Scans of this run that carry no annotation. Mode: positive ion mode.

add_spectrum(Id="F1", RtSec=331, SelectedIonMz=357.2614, mz=np.array([357.2597, 355.0721, 338.9962, 319.1659, 314.0489, 303.9549, 290.9706, 288.9332, 273.1381, 231.1222, 223.0744, 211.0048, 163.0538, 159.0943, 151.0799, 108.9944, 105.0277, 90.9756]), intensity=np.array([999, 46, 64, 81, 49, 49, 93, 87, 78, 70, 72, 52, 52, 130, 75, 84, 61, 55]))

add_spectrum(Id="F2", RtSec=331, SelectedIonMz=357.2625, mz=np.array([357.2599, 355.2827, 323.2414, 322.1655, 318.3011, 303.2058, 297.1631, 296.8613, 295.2656, 240.2728, 239.1263, 217.1060, 194.0356, 168.0293, 163.0855, 152.0566, 135.1127]), intensity=np.array([999, 105, 32, 46, 41, 32, 37, 39, 50, 44, 46, 30, 35, 59, 50, 43, 41]))

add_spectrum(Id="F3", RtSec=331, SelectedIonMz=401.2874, mz=np.array([401.2866, 399.3163, 397.0272, 382.0576, 370.0241, 346.9909, 338.1873, 336.8321, 301.1078, 291.0967, 275.0444, 271.1515, 265.9129, 236.9867, 235.9350, 204.0916, 197.0558, 154.1935, 152.9844, 135.0067, 125.9942, 97.9923]), intensity=np.array([999, 236, 46, 56, 64, 58, 44, 60, 42, 52, 42, 42, 42, 56, 66, 56, 42, 68, 66, 46, 52, 48]))

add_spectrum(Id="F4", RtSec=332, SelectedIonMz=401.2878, mz=np.array([401.2864, 399.2924, 399.2344, 392.9815, 359.9649, 342.1926, 340.0780, 336.9920, 324.2553, 320.9964, 318.1361, 314.9950, 281.0724, 274.9841, 268.2184, 268.0061, 247.9288, 201.0279, 188.9952, 152.0701, 133.0832, 117.9563]), intensity=np.array([999, 192, 74, 49, 44, 68, 57, 60, 52, 82, 85, 66, 90, 49, 55, 47, 47, 131, 57, 52, 85, 74]))

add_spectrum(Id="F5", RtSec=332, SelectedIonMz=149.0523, mz=np.array([110.0774, 105.0317]), intensity=np.array([291, 999]))

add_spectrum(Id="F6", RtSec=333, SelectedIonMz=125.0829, mz=np.array([125.0838, 120.9809, 108.0444, 84.9599]), intensity=np.array([999, 84, 80, 737]))

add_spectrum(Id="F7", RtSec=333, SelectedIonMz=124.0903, mz=np.array([84.9621, 83.0621]), intensity=np.array([999, 679]))

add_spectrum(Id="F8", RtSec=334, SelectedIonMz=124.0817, mz=np.array([83.0593]), intensity=np.array([999]))

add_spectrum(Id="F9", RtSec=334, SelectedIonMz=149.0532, mz=np.array([139.0105, 120.9775, 105.0332, 105.0145, 88.9527, 77.0437]), intensity=np.array([190, 239, 999, 149, 149, 223]))

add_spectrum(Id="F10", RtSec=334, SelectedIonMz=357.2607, mz=np.array([357.2648, 355.2823, 355.2439, 341.2105, 323.2438, 310.8964, 300.0106, 274.1154, 261.9603, 259.9614, 254.2177, 250.8691, 246.9889, 197.1409, 190.1035, 172.1174, 163.9752, 163.0752, 152.0283, 130.9337, 109.0997, 107.0133]), intensity=np.array([999, 214, 71, 58, 58, 66, 53, 71, 47, 58, 50, 53, 53, 63, 53, 66, 92, 166, 90, 79, 76, 74]))

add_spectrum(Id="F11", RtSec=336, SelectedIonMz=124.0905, mz=np.array([124.0869, 108.9539, 83.0606]), intensity=np.array([999, 19, 30]))

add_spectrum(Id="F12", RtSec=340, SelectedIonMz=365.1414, mz=np.array([365.1363, 363.2173, 363.1788, 349.1963, 331.0593, 324.9514, 323.1898, 276.1560, 271.7405, 254.8833, 249.1144, 237.9630, 225.9989, 223.0007, 220.8863, 214.9823, 209.0405, 204.0610, 187.0312, 153.0484, 117.0917]), intensity=np.array([999, 46, 43, 43, 37, 37, 48, 54, 56, 52, 37, 35, 48, 52, 46, 54, 56, 48, 69, 39, 65]))

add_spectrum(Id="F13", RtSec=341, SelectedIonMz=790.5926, mz=np.array([790.5964, 787.4956, 776.5727, 750.9123, 745.6157, 699.4374, 604.5765, 591.0608, 570.9779, 547.0484, 534.2446, 457.0175, 444.8996, 408.2946, 406.7314, 297.9947, 257.1377, 233.1784, 195.0921, 184.0665, 175.1329, 168.0368]), intensity=np.array([999, 165, 152, 186, 152, 207, 214, 186, 165, 158, 152, 200, 179, 172, 165, 200, 152, 200, 158, 276, 207, 220]))

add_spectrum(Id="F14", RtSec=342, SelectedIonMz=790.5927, mz=np.array([790.5967, 787.6542, 786.5076, 781.1031, 662.7712, 571.7589, 535.8844, 476.8342, 458.8423, 439.1923, 337.1106, 291.2057, 289.2007, 272.2820, 263.0656, 255.1045, 249.1849, 184.0753, 178.9911, 169.0417, 159.1195, 158.9932]), intensity=np.array([999, 549, 310, 352, 281, 295, 324, 324, 338, 338, 352, 324, 338, 352, 324, 324, 338, 549, 310, 338, 281, 267]))

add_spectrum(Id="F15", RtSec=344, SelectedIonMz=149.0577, mz=np.array([149.0579, 144.9814, 123.9675, 108.9635, 105.0356]), intensity=np.array([999, 55, 36, 40, 100]))

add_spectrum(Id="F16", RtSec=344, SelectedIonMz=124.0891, mz=np.array([124.0870, 116.0904]), intensity=np.array([999, 30]))

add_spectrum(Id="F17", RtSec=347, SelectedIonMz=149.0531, mz=np.array([133.0686, 105.0357]), intensity=np.array([240, 999]))

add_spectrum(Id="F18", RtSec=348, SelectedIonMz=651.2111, mz=np.array([339.1045, 338.1057, 337.1046]), intensity=np.array([113, 216, 999]))

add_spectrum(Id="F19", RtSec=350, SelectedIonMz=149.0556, mz=np.array([114.0274, 110.0849, 105.0320]), intensity=np.array([377, 224, 999]))

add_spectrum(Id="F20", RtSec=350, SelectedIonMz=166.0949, mz=np.array([148.0601, 143.9934, 125.9916, 125.0871, 125.0733, 124.0855, 84.9575]), intensity=np.array([165, 157, 228, 204, 252, 999, 535]))

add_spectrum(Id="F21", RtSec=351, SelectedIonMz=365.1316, mz=np.array([335.3582, 329.1591, 268.9698, 243.0610, 219.9875, 177.9762, 173.0826, 163.0817, 152.9856, 145.0981]), intensity=np.array([484, 969, 727, 515, 999, 636, 575, 817, 908, 848]))

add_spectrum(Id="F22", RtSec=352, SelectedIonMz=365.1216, mz=np.array([363.1818, 340.2326, 327.0682, 298.9964, 280.9553, 275.9531, 265.1200, 251.0101, 192.8353, 187.1425, 151.0854, 145.0229, 137.9152, 137.0961, 133.0871, 125.0290, 122.0275]), intensity=np.array([526, 789, 421, 473, 999, 579, 947, 579, 473, 684, 763, 710, 657, 526, 500, 473, 447]))

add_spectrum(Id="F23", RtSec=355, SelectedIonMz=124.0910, mz=np.array([83.0610]), intensity=np.array([999]))

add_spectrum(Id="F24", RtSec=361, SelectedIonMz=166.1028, mz=np.array([143.9993, 126.9797, 125.9878, 125.0706, 124.0874, 102.9707, 84.9596]), intensity=np.array([114, 91, 163, 175, 999, 140, 460]))

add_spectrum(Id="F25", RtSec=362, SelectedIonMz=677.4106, mz=np.array([677.4123, 631.4161, 585.7937, 573.3531, 567.9969, 538.5065, 537.4963, 442.9905, 412.0468, 407.8180, 366.1125, 365.1410, 364.8857, 359.1808, 338.1049, 337.1086, 318.8908, 226.0695, 216.9759, 211.9707, 184.0743, 125.1321]), intensity=np.array([999, 107, 77, 98, 68, 71, 83, 71, 74, 68, 86, 694, 71, 83, 142, 483, 74, 71, 110, 83, 80, 98]))

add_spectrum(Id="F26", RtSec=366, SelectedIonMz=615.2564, mz=np.array([592.0585, 586.5502, 540.6465, 540.0201, 521.5667, 492.1532, 475.4678, 421.9012, 416.1228, 367.0596, 338.1107, 338.0661, 337.7937, 337.1071, 331.2164, 300.1643, 263.0820, 261.1828, 224.9361, 193.0541, 158.9680, 89.0560]), intensity=np.array([65, 68, 73, 87, 62, 73, 84, 62, 60, 65, 125, 62, 70, 999, 73, 89, 65, 100, 60, 62, 62, 100]))

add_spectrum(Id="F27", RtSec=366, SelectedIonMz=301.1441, mz=np.array([301.1409, 299.1574, 285.2091, 284.2888, 277.0546, 271.0055, 266.1079, 263.2351, 202.0544, 201.1144, 154.1068, 114.9183, 102.9773, 99.9510]), intensity=np.array([999, 93, 73, 53, 149, 73, 79, 63, 66, 83, 66, 76, 60, 86]))

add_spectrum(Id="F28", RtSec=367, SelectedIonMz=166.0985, mz=np.array([166.0978, 162.0042, 148.0333, 143.9882, 138.0941, 125.9837, 125.0747, 124.0881, 113.0376, 102.9719, 84.9611]), intensity=np.array([605, 80, 104, 71, 98, 125, 151, 999, 101, 50, 415]))

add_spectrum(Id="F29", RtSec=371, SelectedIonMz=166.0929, mz=np.array([124.0871, 84.9602, 83.0609]), intensity=np.array([999, 266, 55]))

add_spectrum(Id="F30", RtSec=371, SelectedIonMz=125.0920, mz=np.array([84.9587, 84.0448, 83.0625]), intensity=np.array([999, 261, 282]))

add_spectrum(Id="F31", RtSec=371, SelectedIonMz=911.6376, mz=np.array([911.6364, 908.4470, 907.6735, 861.8365, 850.6608, 839.9698, 804.8879, 634.7244, 621.4237, 509.0319, 376.0450, 314.9329, 291.2214, 284.1874, 265.1459, 248.9161, 230.9510, 168.0422, 163.0703, 155.0079, 123.1307, 104.1055]), intensity=np.array([999, 108, 84, 84, 77, 101, 84, 77, 87, 94, 91, 91, 77, 77, 98, 104, 74, 98, 77, 94, 145, 108]))

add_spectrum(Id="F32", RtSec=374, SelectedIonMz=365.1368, mz=np.array([365.1379, 351.0449, 328.0692, 286.0495, 245.0005, 226.9551, 195.9706, 189.1249, 179.0543, 173.1366, 139.0792, 126.0318, 109.0978, 105.0315]), intensity=np.array([999, 42, 35, 59, 57, 31, 71, 53, 57, 44, 57, 38, 33, 53]))

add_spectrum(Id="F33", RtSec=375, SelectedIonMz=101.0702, mz=np.array([101.0706, 88.0257, 83.0848]), intensity=np.array([999, 95, 71]))

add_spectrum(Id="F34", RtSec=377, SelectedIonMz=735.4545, mz=np.array([735.4580, 732.5362, 732.4698, 731.4219, 689.4380, 678.0275, 631.4259, 521.9405, 419.0399, 391.0883, 381.9447, 359.2282, 297.0087, 250.9757, 244.8681, 226.1659, 205.0642, 184.0742, 113.0271, 108.0586, 88.0490, 87.0405]), intensity=np.array([999, 74, 85, 63, 103, 67, 51, 54, 49, 54, 80, 54, 60, 85, 56, 60, 76, 252, 72, 56, 56, 58]))

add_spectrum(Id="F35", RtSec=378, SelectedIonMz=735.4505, mz=np.array([735.4542, 733.6142, 731.0822, 730.4395, 726.2539, 691.4358, 690.4628, 689.4362, 688.1998, 639.9612, 631.4256, 591.5485, 458.2133, 421.1722, 419.3170, 405.9567, 389.2525, 337.1107, 306.2753, 292.0466, 198.0842, 81.0721]), intensity=np.array([999, 70, 60, 56, 58, 58, 100, 102, 70, 70, 72, 63, 56, 79, 53, 79, 58, 70, 76, 83, 58, 60]))

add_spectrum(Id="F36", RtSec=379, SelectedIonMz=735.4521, mz=np.array([735.4558, 731.5991, 696.5293, 691.4682, 643.0067, 634.7646, 633.4149, 620.2133, 550.9612, 549.9609, 511.7789, 502.8772, 492.1918, 474.2871, 419.7212, 371.2384, 360.7734, 258.9107, 242.1054, 226.9566, 184.0733, 159.0085]), intensity=np.array([999, 62, 72, 78, 72, 69, 78, 85, 72, 75, 72, 91, 78, 62, 101, 65, 69, 69, 72, 78, 235, 88]))

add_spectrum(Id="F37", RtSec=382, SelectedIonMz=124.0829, mz=np.array([113.9561, 107.0610, 102.9504, 84.9580, 83.0603]), intensity=np.array([691, 999, 717, 666, 461]))

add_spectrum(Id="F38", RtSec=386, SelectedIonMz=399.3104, mz=np.array([399.3059, 397.3038, 381.2587, 379.8193, 364.2297, 362.0922, 358.2235, 341.0872, 337.1076, 333.8669, 331.1562, 310.8980, 271.0879, 266.9691, 243.2111, 177.1151, 174.0408, 171.1314, 136.1240, 133.9711, 99.0831, 84.9111]), intensity=np.array([999, 57, 67, 81, 59, 54, 89, 67, 205, 67, 59, 62, 84, 70, 51, 92, 51, 113, 67, 67, 105, 65]))

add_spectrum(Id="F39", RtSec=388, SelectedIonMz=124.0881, mz=np.array([124.0874, 107.0676, 83.0602]), intensity=np.array([999, 16, 29]))

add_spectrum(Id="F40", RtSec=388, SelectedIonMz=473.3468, mz=np.array([473.3485, 471.3102, 471.1867, 430.1658, 419.2523, 415.0614, 412.3304, 337.1071, 336.9256, 320.2595, 317.1885, 277.0975, 268.1095, 219.9668, 211.0968, 199.0336, 179.0956, 173.1244, 161.1425, 136.9207, 120.9870, 109.1021]), intensity=np.array([999, 62, 127, 65, 89, 57, 59, 73, 59, 51, 59, 51, 51, 59, 62, 49, 54, 78, 65, 73, 59, 65]))

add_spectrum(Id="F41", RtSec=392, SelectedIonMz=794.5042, mz=np.array([794.5085, 748.4796, 747.4808, 735.3160, 709.3374, 692.6712, 687.2161, 645.8875, 630.6135, 603.7906, 572.7391, 536.5176, 513.3348, 512.9089, 469.1642, 462.8825, 391.9133, 355.2898, 297.1663, 279.0778, 263.9353, 168.0789]), intensity=np.array([999, 131, 618, 114, 106, 97, 102, 110, 97, 131, 110, 127, 106, 110, 102, 165, 140, 102, 97, 110, 102, 135]))

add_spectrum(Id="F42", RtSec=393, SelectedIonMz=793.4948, mz=np.array([793.4900, 790.6075, 790.5530, 789.7029, 748.5131, 747.5040, 702.4892, 689.4659, 593.3823, 538.5217, 518.9744, 514.9665, 507.0004, 449.2339, 415.0653, 309.1451, 284.9103, 194.0478, 184.0760, 183.0602, 104.0096, 99.0824]), intensity=np.array([999, 82, 106, 78, 147, 133, 95, 215, 78, 170, 75, 85, 109, 72, 75, 85, 92, 85, 82, 85, 92, 99]))

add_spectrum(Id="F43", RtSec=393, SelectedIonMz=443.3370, mz=np.array([443.3398, 440.0016, 424.9738, 377.1471, 341.9608, 330.2144, 307.2499, 303.9548, 294.9614, 278.8428, 267.0990, 253.1396, 235.9734, 225.0850, 221.0033, 167.1068, 87.0469]), intensity=np.array([999, 33, 35, 65, 41, 45, 57, 45, 39, 53, 70, 51, 45, 45, 49, 63, 74]))

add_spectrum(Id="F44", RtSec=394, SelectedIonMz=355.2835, mz=np.array([355.2806, 331.3052, 327.2414, 326.8651, 311.1315, 288.9275, 235.1681, 226.9620, 224.9290, 223.0995, 202.0404, 175.1128, 167.1088, 164.9944, 125.0564, 111.0800, 85.0482, 80.9467]), intensity=np.array([999, 119, 55, 52, 72, 50, 47, 97, 77, 50, 65, 60, 77, 42, 42, 75, 60, 80]))

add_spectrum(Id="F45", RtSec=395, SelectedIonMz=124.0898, mz=np.array([124.0874, 111.0445, 108.9539, 84.0646, 83.0602]), intensity=np.array([999, 26, 33, 19, 69]))

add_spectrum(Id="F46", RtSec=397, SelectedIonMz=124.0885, mz=np.array([124.0879, 84.9613]), intensity=np.array([999, 23]))

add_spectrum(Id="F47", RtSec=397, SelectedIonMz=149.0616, mz=np.array([149.0602, 106.0273, 105.0105, 90.9741]), intensity=np.array([999, 67, 50, 67]))

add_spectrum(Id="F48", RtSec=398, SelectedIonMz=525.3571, mz=np.array([525.3572, 518.8136, 509.4250, 456.8556, 456.2322, 421.2831, 419.9705, 409.0780, 341.3051, 341.1844, 337.1121, 333.1773, 300.0520, 291.2320, 215.1502, 211.1938, 197.0816, 186.1246, 178.1202, 109.1003, 104.1059, 104.0092]), intensity=np.array([999, 92, 125, 67, 75, 97, 80, 67, 274, 130, 145, 77, 65, 85, 162, 85, 70, 167, 80, 65, 70, 80]))

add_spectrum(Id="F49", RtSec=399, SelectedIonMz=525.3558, mz=np.array([525.3563, 509.4141, 508.2995, 342.3093, 341.3079, 339.2979, 337.0982, 293.2339, 260.0567, 257.1226, 242.2854, 221.0871, 211.0943, 194.9715, 186.1279, 184.0757, 177.1137, 157.1005, 141.0758, 126.0009, 117.0926, 89.9218]), intensity=np.array([999, 318, 183, 264, 745, 91, 146, 85, 88, 105, 95, 122, 108, 102, 152, 139, 119, 115, 98, 95, 102, 105]))

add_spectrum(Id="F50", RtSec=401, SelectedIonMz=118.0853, mz=np.array([118.0872, 107.5287]), intensity=np.array([999, 45]))

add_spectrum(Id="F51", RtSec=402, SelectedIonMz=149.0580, mz=np.array([149.0604, 132.9530, 123.9590, 107.0572, 105.0322]), intensity=np.array([999, 60, 42, 83, 180]))

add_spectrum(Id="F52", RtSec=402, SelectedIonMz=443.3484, mz=np.array([353.8850, 298.0386, 252.9769, 237.1507, 216.9499, 213.9969, 175.1310, 169.0500, 168.0298, 125.0846]), intensity=np.array([838, 999, 580, 902, 645, 612, 645, 902, 580, 612]))

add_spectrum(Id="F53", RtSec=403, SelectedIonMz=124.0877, mz=np.array([124.0875, 107.0516, 83.0620, 74.8805]), intensity=np.array([999, 15, 58, 25]))

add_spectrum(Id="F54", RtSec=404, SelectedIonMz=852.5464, mz=np.array([852.5405, 849.5685, 848.5787, 835.5787, 807.5380, 805.5344, 751.5712, 714.7685, 700.0930, 675.7171, 595.4674, 589.3515, 553.2653, 470.9247, 453.9049, 431.9327, 319.1615, 314.1675, 240.9635, 229.7614, 221.0440, 184.0732]), intensity=np.array([999, 98, 182, 124, 102, 338, 113, 193, 116, 109, 87, 109, 138, 87, 84, 87, 94, 109, 109, 116, 102, 174]))

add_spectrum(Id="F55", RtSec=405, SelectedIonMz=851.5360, mz=np.array([851.5381, 849.2518, 848.5914, 847.5795, 806.7811, 806.4993, 805.5273, 793.4989, 742.3253, 737.7341, 735.7864, 680.8465, 627.9207, 548.3904, 434.9004, 429.2872, 418.9164, 337.1060, 199.0981, 168.1111, 135.0060, 87.0427]), intensity=np.array([999, 53, 123, 65, 55, 53, 178, 58, 53, 51, 65, 55, 63, 53, 72, 89, 55, 147, 53, 67, 72, 140]))

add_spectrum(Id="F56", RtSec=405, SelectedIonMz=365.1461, mz=np.array([263.1431, 195.9724, 175.0657, 170.0973, 158.9656, 141.9756, 119.0639]), intensity=np.array([999, 605, 789, 447, 684, 447, 578]))

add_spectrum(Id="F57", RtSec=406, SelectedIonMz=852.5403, mz=np.array([852.5406, 819.5344, 806.5251, 805.5433, 778.5996, 770.9510, 737.9717, 691.4510, 654.1351, 640.2875, 608.7615, 528.9110, 498.1038, 478.3419, 417.9628, 417.2249, 339.0271, 288.1583, 278.9096, 264.2621, 231.0864, 80.9533]), intensity=np.array([999, 154, 136, 668, 142, 130, 154, 136, 136, 130, 160, 154, 142, 124, 136, 148, 124, 213, 148, 136, 154, 142]))

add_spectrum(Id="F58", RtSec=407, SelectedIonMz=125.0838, mz=np.array([116.9714, 108.0431, 107.0515, 103.0279, 98.0632, 86.9323, 84.9611, 83.0588]), intensity=np.array([442, 403, 461, 557, 557, 595, 903, 999]))

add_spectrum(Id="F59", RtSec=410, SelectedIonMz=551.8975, mz=np.array([548.2758, 543.8984, 535.8755, 506.8115, 484.9898, 469.0583, 464.2451, 441.8506, 431.0256, 418.7617, 349.2639, 337.1050, 309.9127, 302.1989, 293.9505, 234.0165, 215.1403, 175.1321, 146.1104, 142.1001, 132.9827, 81.0294]), intensity=np.array([603, 641, 415, 754, 490, 377, 434, 471, 415, 565, 377, 509, 679, 999, 603, 471, 471, 923, 679, 415, 396, 415]))

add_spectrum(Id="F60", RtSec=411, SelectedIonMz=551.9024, mz=np.array([543.8997, 523.3517, 387.2380, 345.1192, 323.0837, 283.9734, 273.1892, 270.9832, 268.1151, 265.1460, 249.1683, 244.1638, 215.1461, 186.1181, 175.1385, 135.1051, 117.0913, 115.0763, 113.0583, 101.0966, 99.0460, 84.0535]), intensity=np.array([209, 269, 243, 269, 243, 200, 295, 200, 235, 365, 209, 426, 452, 339, 287, 243, 999, 321, 235, 235, 295, 400]))

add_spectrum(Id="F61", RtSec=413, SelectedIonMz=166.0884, mz=np.array([164.0198, 154.0744, 150.0670, 125.0810, 124.0882, 124.0580, 85.0322, 84.9619, 83.0619, 83.0489, 81.0414]), intensity=np.array([52, 77, 63, 110, 999, 65, 43, 43, 83, 65, 52]))

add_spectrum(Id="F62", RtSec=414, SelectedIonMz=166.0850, mz=np.array([151.0112, 150.0751, 147.8786, 143.9615, 125.0900, 124.0885, 124.0550, 107.0680, 102.9704, 84.9609, 84.0491, 83.0609, 81.0436]), intensity=np.array([66, 58, 49, 49, 156, 999, 58, 53, 71, 109, 151, 92, 56]))

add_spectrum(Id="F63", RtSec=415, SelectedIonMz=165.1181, mz=np.array([149.0853, 149.0260, 148.0917, 148.0615, 124.0856, 107.0660, 84.9618]), intensity=np.array([81, 163, 249, 105, 999, 100, 158]))

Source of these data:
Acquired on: impact
Run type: blank
Method: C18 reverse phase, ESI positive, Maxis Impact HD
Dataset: Malawi Legume Study
Accession: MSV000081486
